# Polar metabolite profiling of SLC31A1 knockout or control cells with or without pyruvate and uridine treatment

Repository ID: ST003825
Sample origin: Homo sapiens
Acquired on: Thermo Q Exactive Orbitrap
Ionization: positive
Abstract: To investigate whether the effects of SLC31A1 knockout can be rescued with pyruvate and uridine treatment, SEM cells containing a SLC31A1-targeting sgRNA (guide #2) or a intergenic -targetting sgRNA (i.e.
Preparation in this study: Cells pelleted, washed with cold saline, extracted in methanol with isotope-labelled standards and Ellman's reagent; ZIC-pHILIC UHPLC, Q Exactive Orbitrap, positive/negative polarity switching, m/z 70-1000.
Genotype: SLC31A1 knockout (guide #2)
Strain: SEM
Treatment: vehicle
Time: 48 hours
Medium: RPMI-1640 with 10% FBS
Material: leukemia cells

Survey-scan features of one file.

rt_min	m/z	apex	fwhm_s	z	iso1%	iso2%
18.01	572.803	2.7e5	23	-	-	-
18.04	611.863	2.1e5	26	-	-	-
18.04	705.832	1.9e5	10	-	-	-
18.04	484.894	1.7e5	21	-	-	-
18.06	413.264	1.3e5	12	-	-	-
18.06	100.752	7.6e4	6	-	-	-
18.09	210.943	1.5e5	15	-	-	-
18.09	96.044	1.1e5	9	-	-	-
18.09	184.181	1.0e5	116	-	-	-
18.11	292.908	1.7e5	18	-	-	-
18.11	378.878	1.5e5	6	-	-	-
18.11	130.050	1.4e5	126	-	-	-
18.11	788.783	1.2e5	7	-	-	-
18.14	735.803	1.8e5	7	-	-	-
18.14	123.055	1.7e5	21	-	-	-
18.14	124.087	1.6e5	123	-	-	-
18.14	195.123	1.1e5	114	-	-	-
18.14	199.180	9.3e4	116	-	-	-
18.14	128.980	7.8e4	12	-	-	-
18.16	83.060	3.3e5	120	-	-	-
18.16	674.740	2.7e5	13	-	-	-
18.16	180.964	2.5e5	55	-	-	-
18.16	710.815	1.9e5	16	-	-	-
18.16	922.745	1.5e5	13	-	-	-
18.16	90.091	1.0e5	22	-	-	-
18.16	158.165	1.0e5	117	-	-	-
18.16	170.096	9.9e4	121	-	-	-
18.16	903.767	9.3e4	9	-	-	-
18.16	122.096	8.3e4	9	-	-	-
18.16	651.821	8.3e4	9	-	-	-
18.19	586.819	4.0e5	13	-	-	-
18.19	630.780	3.1e5	12	-	-	-
18.19	732.799	3.1e5	13	-	-	-
18.19	608.775	2.9e5	13	-	-	-
18.19	754.776	2.7e5	10	-	-	-
18.19	900.762	2.3e5	12	-	-	-
18.19	101.071	2.2e5	328	-	-	-
18.19	436.839	2.2e5	13	-	-	-
18.19	816.780	2.1e5	12	-	-	-
18.19	626.834	2.1e5	15	-	-	-
18.19	838.757	2.0e5	10	-	-	-
18.19	984.743	1.8e5	10	-	-	-
18.19	820.726	1.4e5	9	-	-	-
18.19	944.721	1.3e5	9	-	-	-
18.19	794.796	1.1e5	9	-	-	-
18.19	662.812	1.1e5	6	-	-	-
18.19	147.168	1.0e5	12	-	-	-
18.19	780.706	1.0e5	12	-	-	-
18.19	144.138	6.9e4	69	-	-	-
18.19	212.212	6.1e4	50	-	-	-
18.19	504.837	5.6e4	10	-	-	-
18.21	692.778	3.1e5	13	-	-	-
18.21	714.761	2.7e5	13	-	-	-
18.21	652.763	2.3e5	12	-	-	-
18.21	123.055	1.8e5	108	-	-	-
18.21	464.817	1.4e5	15	-	-	-
18.21	115.123	1.4e5	60	-	-	-
18.21	842.703	7.9e4	12	-	-	-
18.21	442.835	7.6e4	10	-	-	-
18.21	129.102	6.7e4	16	-	-	-
18.23	608.801	4.0e5	12	-	-	-
18.23	546.803	3.4e5	12	-	-	-
18.23	398.844	1.8e5	15	-	-	-
18.23	562.773	1.7e5	13	-	-	-
18.23	186.944	1.6e5	25	-	-	-
18.23	736.744	1.3e5	12	-	-	-
18.23	798.743	1.3e5	13	-	-	-
18.23	114.091	1.2e5	121	-	-	-
18.23	144.982	9.3e4	110	-	-	-
18.23	916.736	9.3e4	10	-	-	-
18.23	226.910	9.1e4	13	-	-	-
18.23	420.853	7.8e4	13	-	-	-
18.23	327.007	7.7e4	113	-	-	-
18.23	332.893	6.8e4	13	-	-	-
18.23	150.026	6.6e4	13	-	-	-
18.23	482.854	5.7e4	9	-	-	-
18.26	518.785	3.6e5	15	-	-	-
18.26	584.756	2.8e5	15	-	-	-
18.26	708.753	2.2e5	13	-	-	-
18.26	602.793	2.2e5	18	-	-	-
18.26	144.921	2.2e5	12	-	-	-
18.26	664.792	2.1e5	17	-	-	-
18.26	668.737	1.5e5	12	-	-	-
18.26	770.751	1.4e5	9	-	-	-
18.26	624.745	1.4e5	7	-	-	-
18.26	776.758	1.3e5	12	-	-	-
18.26	938.720	9.2e4	12	-	-	-
18.26	314.889	6.7e4	15	-	-	-
18.26	120.065	5.6e4	108	-	-	-
18.26	810.768	5.5e4	7	-	-	-
18.26	162.055	5.0e4	20	-	-	-
18.26	141.066	5.0e4	18	-	-	-
18.26	161.165	4.5e4	23	-	-	-
18.26	90.055	3.9e4	110	-	-	-
18.26	177.066	3.7e4	105	-	-	-
18.28	330.875	2.8e5	15	-	-	-
18.28	686.770	2.1e5	13	-	-	-
18.28	518.811	2.0e5	24	-	-	-
18.28	540.794	2.0e5	15	-	-	-
18.28	624.771	1.6e5	13	-	-	-
18.28	646.754	1.6e5	12	-	-	-
18.28	748.768	1.5e5	15	-	-	-
18.28	374.891	1.3e5	13	-	-	-
18.28	730.736	1.1e5	13	-	-	-
18.28	690.715	1.0e5	15	-	-	-
18.28	832.754	1.0e5	16	-	-	-
18.28	346.849	9.5e4	18	-	-	-
18.28	854.732	9.3e4	12	-	-	-
18.28	458.873	7.3e4	13	-	-	-
18.28	452.814	6.3e4	14	-	-	-
18.28	75.055	6.1e4	102	-	-	-
18.28	270.900	5.7e4	21	-	-	-
18.28	230.908	5.4e4	14	-	-	-
18.28	374.865	5.4e4	18	-	-	-
18.28	752.714	5.3e4	23	-	-	-
18.28	308.881	5.2e4	24	-	-	-
18.31	456.811	3.2e5	18	-	-	-
18.31	580.810	2.6e5	17	-	-	-
18.31	414.819	1.6e5	17	-	-	-
18.31	706.690	7.0e4	15	-	-	-
18.31	239.148	6.5e4	107	-	-	-
18.31	498.828	6.5e4	14	-	-	-
18.31	560.827	6.3e4	17	-	-	-
18.31	315.173	5.7e4	108	-	-	-
18.31	836.696	4.4e4	33	-	-	-
18.33	434.828	3.4e5	23	-	-	-
18.33	534.786	1.4e5	21	-	-	-
18.33	160.908	1.1e5	6	-	-	-
18.33	578.748	8.9e4	24	-	-	-
18.33	662.729	8.4e4	23	-	-	-
18.33	330.863	6.5e4	23	-	-	-
18.33	313.142	5.8e4	29	-	-	-
18.33	269.099	5.6e4	35	-	-	-
18.33	414.845	5.5e4	23	-	-	-
18.33	306.866	5.2e4	11	-	-	-
18.33	812.656	3.9e4	11	-	-	-
18.36	144.932	2.2e5	16	-	-	-
18.36	534.760	1.7e5	24	-	-	-
18.36	472.784	1.4e5	20	-	-	-
18.36	144.935	1.1e5	20	-	-	-
18.36	724.727	1.0e5	24	-	-	-
18.36	352.844	8.8e4	20	-	-	-
18.36	746.711	8.0e4	14	-	-	-
18.36	684.706	6.3e4	23	-	-	-
18.36	640.720	6.0e4	26	-	-	-
18.36	436.826	5.5e4	11	-	-	-
18.36	520.810	5.3e4	15	-	-	-
18.36	222.917	4.8e4	32	-	-	-
18.36	186.924	4.4e4	14	-	-	-
18.36	206.067	3.1e4	55	-	-	-
18.36	154.061	3.0e4	27	-	-	-
18.38	494.767	3.6e5	23	-	-	-
18.38	496.830	3.2e5	21	-	-	-
18.38	558.828	3.0e5	21	-	-	-
18.38	412.846	2.6e5	21	-	-	-
18.38	80.954	2.4e5	30	-	-	-
18.38	244.883	2.2e5	21	-	-	-
18.38	512.803	1.9e5	20	-	-	-
18.38	574.802	1.9e5	18	-	-	-
18.38	702.744	1.7e5	18	-	-	-
18.38	240.886	1.7e5	26	-	-	-
18.38	450.803	1.6e5	23	-	-	-
18.38	600.730	1.6e5	27	-	-	-
18.38	284.875	1.6e5	21	-	-	-
18.38	680.761	1.5e5	18	-	-	-
18.38	428.819	1.4e5	21	-	-	-
18.38	344.838	1.4e5	20	-	-	-
18.38	390.800	1.3e5	21	-	-	-
18.38	764.742	1.2e5	18	-	-	-
18.38	618.763	1.1e5	23	-	-	-
18.38	144.880	1.1e5	30	-	-	-
18.38	164.897	1.0e5	21	-	-	-
18.38	640.745	1.0e5	24	-	-	-
18.38	786.725	9.8e4	23	-	-	-
18.38	430.792	9.6e4	21	-	-	-
18.38	612.755	7.7e4	20	-	-	-
18.38	870.705	7.6e4	12	-	-	-
18.38	306.882	7.2e4	24	-	-	-
18.38	122.945	6.7e4	24	-	-	-
18.38	678.698	5.7e4	17	-	-	-
18.38	742.764	5.1e4	18	-	-	-
18.38	572.740	5.0e4	21	-	-	-
18.38	830.691	5.0e4	23	-	-	-
18.38	186.196	4.9e4	49	-	-	-
18.38	598.783	4.8e4	12	-	-	-
18.38	390.865	4.7e4	23	-	-	-
18.38	576.801	4.6e4	20	-	-	-
18.38	500.868	4.6e4	21	-	-	-
18.38	144.909	4.5e4	17	-	-	-
18.38	174.076	4.2e4	63	-	-	-
18.38	514.802	3.6e4	15	-	-	-
18.38	98.096	3.5e4	46	-	-	-
18.38	130.142	3.3e4	98	-	-	-
18.38	705.747	3.3e4	12	-	-	-
18.38	286.835	3.3e4	11	-	-	-
18.38	536.758	3.2e4	32	-	-	-
18.38	756.670	3.0e4	9	-	-	-
18.41	328.865	3.3e5	24	-	-	-
18.41	404.776	1.6e5	18	-	-	-
18.41	510.741	1.6e5	17	-	-	-
18.41	444.768	1.4e5	20	-	-	-
18.41	160.908	1.3e5	18	-	-	-
18.41	496.765	9.9e4	20	-	-	-
18.41	616.700	9.9e4	21	-	-	-
18.41	556.765	8.4e4	23	-	-	-
18.41	696.735	8.1e4	17	-	-	-
18.41	550.735	7.8e4	18	-	-	-
18.41	420.330	7.4e4	97	-	-	-
18.41	466.776	6.0e4	17	-	-	-
18.41	658.782	5.1e4	20	-	-	-
18.41	762.680	4.6e4	21	-	-	-
18.41	406.774	4.5e4	9	-	-	-
18.41	594.722	4.5e4	15	-	-	-
18.41	490.821	4.5e4	15	-	-	-
18.41	429.238	4.4e4	12	-	-	-
18.41	290.268	4.3e4	24	-	-	-
18.41	602.729	4.0e4	17	-	-	-
18.41	452.800	3.9e4	15	-	-	-
18.41	683.765	3.8e4	11	-	-	-
18.41	632.675	3.8e4	12	-	-	-
18.41	512.739	3.7e4	17	-	-	-
18.41	474.783	3.0e4	21	-	-	-
18.43	284.837	3.5e5	20	-	-	-
18.43	366.820	2.4e5	20	-	-	-
18.43	298.812	2.3e5	17	-	-	-
18.43	324.829	1.9e5	21	-	-	-
18.43	596.785	1.1e5	23	-	-	-
18.43	218.866	8.8e4	18	-	-	-
18.43	382.794	8.8e4	17	-	-	-
18.43	128.993	6.5e4	9	-	-	-
18.43	590.776	6.3e4	17	-	-	-
18.43	474.847	5.7e4	17	-	-	-
18.43	948.679	5.0e4	11	-	-	-
18.43	550.760	4.8e4	20	-	-	-
18.43	138.919	4.7e4	29	-	-	-
18.43	160.957	4.6e4	14	-	-	-
18.43	176.872	3.6e4	15	-	-	-
18.43	322.857	3.5e4	15	-	-	-
18.43	712.709	3.4e4	12	-	-	-
18.43	768.689	3.4e4	24	-	-	-
18.43	139.087	3.2e4	70	-	-	-
18.43	620.761	3.1e4	9	-	-	-
18.46	162.905	1.4e5	6	-	-	-
18.46	260.857	1.3e5	18	-	-	-
18.46	172.152	8.8e4	114	-	-	-
18.46	488.759	7.2e4	15	-	-	-
18.46	202.918	7.0e4	27	-	-	-
18.46	656.721	6.9e4	12	-	-	-
18.46	144.937	5.6e4	20	-	-	-
18.46	802.700	5.4e4	23	-	-	-
18.46	160.847	4.9e4	20	-	-	-
18.46	734.692	4.4e4	12	-	-	-
18.46	700.682	4.4e4	14	-	-	-
18.46	79.990	4.2e4	20	-	-	-
18.46	116.071	3.7e4	95	-	-	-
18.46	360.813	3.6e4	15	-	-	-
18.46	238.891	3.1e4	11	-	-	-
18.46	230.140	3.1e4	90	-	-	-
18.46	124.039	2.9e4	14	-	-	-
18.49	216.867	4.1e5	18	-	-	-
18.49	96.928	2.2e5	21	-	-	-
18.49	338.804	2.0e5	18	-	-	-
18.49	160.894	1.3e5	20	-	-	-
18.49	300.810	9.3e4	15	-	-	-
18.49	279.158	7.7e4	113	-	-	-
18.49	528.778	6.2e4	17	-	-	-
18.49	444.794	5.8e4	15	-	-	-
18.49	722.665	4.7e4	26	-	-	-
18.49	160.955	4.5e4	18	-	-	-
18.49	446.766	4.2e4	18	-	-	-
18.49	460.743	3.9e4	17	-	-	-
18.49	246.881	3.4e4	20	-	-	-
18.49	163.075	2.9e4	95	-	-	-
18.51	194.118	9.7e4	114	-	-	-
18.51	718.719	7.3e4	21	-	-	-
18.51	340.802	5.7e4	17	-	-	-
18.51	180.871	3.9e4	15	-	-	-
18.51	262.855	3.3e4	9	-	-	-
18.54	196.938	9.3e4	36	-	-	-
18.54	171.138	8.1e4	114	-	-	-
18.54	399.249	5.6e4	102	-	-	-
18.54	656.694	3.6e4	17	-	-	-
18.54	158.081	3.3e4	89	-	-	-
18.54	247.166	2.7e4	88	-	-	-
18.54	128.034	2.7e4	89	-	-	-
18.56	228.232	3.4e4	95	-	-	-
18.56	794.712	3.0e4	11	-	-	-
18.56	165.113	2.7e4	51	-	-	-
18.59	154.044	5.4e4	102	-	-	-
18.59	170.117	3.8e4	90	-	-	-
18.59	142.123	3.2e4	54	-	-	-
18.59	129.066	3.0e4	95	-	-	-
18.59	250.051	2.9e4	35	-	-	-
18.59	128.071	2.6e4	89	-	-	-
18.61	436.839	3.9e4	42	-	-	-
18.61	193.061	3.2e4	18	-	-	-
18.61	710.815	2.7e4	34	-	-	-
18.64	208.154	5.4e4	99	-	-	-
18.64	138.091	4.5e4	98	-	-	-
18.64	161.071	2.9e4	65	-	-	-
18.64	178.035	2.8e4	85	-	-	-
18.64	169.949	2.7e4	11	-	-	-
18.66	156.945	7.7e4	32	-	-	-
18.66	168.085	3.3e4	83	-	-	-
18.69	210.196	4.4e4	98	-	-	-
18.69	110.060	2.7e4	76	-	-	-
18.71	188.092	4.9e4	101	-	-	-
18.71	709.784	3.9e4	25	-	-	-
18.71	160.016	3.6e4	48	-	-	-
18.71	144.066	3.0e4	62	-	-	-
18.74	226.180	1.1e5	113	-	-	-
18.74	420.317	6.7e4	107	-	-	-
18.74	182.165	4.3e4	98	-	-	-
18.74	720.772	3.4e4	33	-	-	-
18.74	140.126	3.3e4	87	-	-	-
18.74	954.687	3.0e4	23	-	-	-
18.74	126.128	2.9e4	49	-	-	-
18.77	178.123	5.5e4	108	-	-	-
18.77	163.033	3.2e4	50	-	-	-
18.79	129.139	3.5e5	105	-	-	-
18.79	820.727	4.2e4	15	-	-	-
18.79	206.943	3.9e4	45	-	-	-
18.79	122.006	2.9e4	42	-	-	-
18.82	137.071	4.6e4	108	-	-	-
18.82	916.737	4.0e4	39	-	-	-
18.82	798.743	3.9e4	31	-	-	-
18.82	694.840	3.3e4	30	-	-	-
18.84	736.745	3.9e4	35	-	-	-
18.84	842.704	3.0e4	36	-	-	-
18.84	354.894	2.8e4	23	-	-	-
18.87	676.803	4.7e4	34	-	-	-
18.87	592.801	3.8e4	36	-	-	-
18.87	159.113	2.6e4	89	-	-	-
18.89	446.845	2.8e5	31	1	6	-
18.89	486.837	1.6e5	31	-	-	-
18.89	570.844	8.4e4	34	-	-	-
18.89	716.824	4.8e4	29	-	-	-
18.89	800.805	3.0e4	23	-	-	-
18.92	592.827	5.4e4	29	-	-	-
18.92	922.746	4.9e4	28	-	-	-
18.92	776.759	3.3e4	23	-	-	-
18.92	782.770	3.2e4	31	-	-	-
18.92	128.916	3.0e4	20	-	-	-
18.92	984.745	2.8e4	40	-	-	-
18.95	754.776	4.8e4	29	-	-	-
18.95	838.757	4.2e4	34	-	-	-
18.95	202.180	4.0e4	107	-	-	-
18.95	658.771	3.9e4	23	-	-	-
18.95	900.762	3.3e4	31	-	-	-
18.95	738.807	3.1e4	29	-	-	-
18.95	884.786	2.7e4	25	-	-	-
18.97	552.811	1.1e5	31	-	-	-
18.97	530.829	5.7e4	30	-	-	-
18.97	632.843	5.7e4	33	-	-	-
18.97	614.805	5.1e4	26	-	-	-
18.97	698.787	5.1e4	20	-	-	-
18.97	636.790	4.6e4	23	-	-	-
18.97	804.754	3.1e4	28	-	-	-
18.97	610.860	2.7e4	28	-	-	-
19.00	654.826	5.6e4	31	-	-	-
19.00	176.092	3.0e4	86	-	-	-
19.02	860.740	2.6e4	16	-	-	-
19.05	358.879	2.9e4	61	-	-	-
19.08	153.066	3.7e4	96	-	-	-
19.10	816.780	3.9e4	43	-	-	-
19.13	398.871	2.7e4	47	-	-	-
19.31	480.817	2.7e4	61	-	-	-
19.34	172.133	9.3e4	110	-	-	-
19.36	185.092	1.4e5	121	-	-	-
19.36	139.050	3.9e4	98	-	-	-
19.36	221.003	3.2e4	12	-	-	-
19.36	184.074	3.0e4	73	-	-	-
19.36	445.977	2.7e4	72	-	-	-
19.41	152.047	1.6e5	117	-	-	-
19.44	139.123	2.8e5	41	-	-	-
19.44	242.910	4.4e4	53	-	-	-
19.44	390.828	2.8e4	38	-	-	-
19.44	234.922	2.7e4	41	-	-	-
19.47	151.086	3.1e4	93	-	-	-
19.49	242.985	2.6e4	11	-	-	-
19.49	338.852	2.6e4	45	-	-	-
19.49	217.107	2.6e4	70	-	-	-
19.54	222.112	2.6e4	81	-	-	-
19.57	118.086	3.0e5	22	-	-	-
19.57	374.853	3.3e4	50	-	-	-
19.57	382.842	2.7e4	34	-	-	-
19.62	308.881	4.6e4	48	-	-	-
19.62	241.154	4.0e4	98	-	-	-
19.65	309.226	2.8e4	83	-	-	-
19.65	143.081	2.7e4	93	-	-	-
19.70	202.918	5.7e4	42	-	-	-
19.73	322.878	2.7e4	52	-	-	-
19.75	312.899	5.3e4	33	-	-	-
19.75	219.983	4.5e4	36	-	-	-
19.75	164.930	3.4e4	38	-	-	-
19.78	119.040	8.4e4	50	-	-	-
19.78	213.098	4.0e4	87	-	-	-
19.81	218.949	8.8e4	53	-	-	-
19.81	202.922	2.8e4	33	-	-	-
19.81	214.091	2.7e4	72	-	-	-
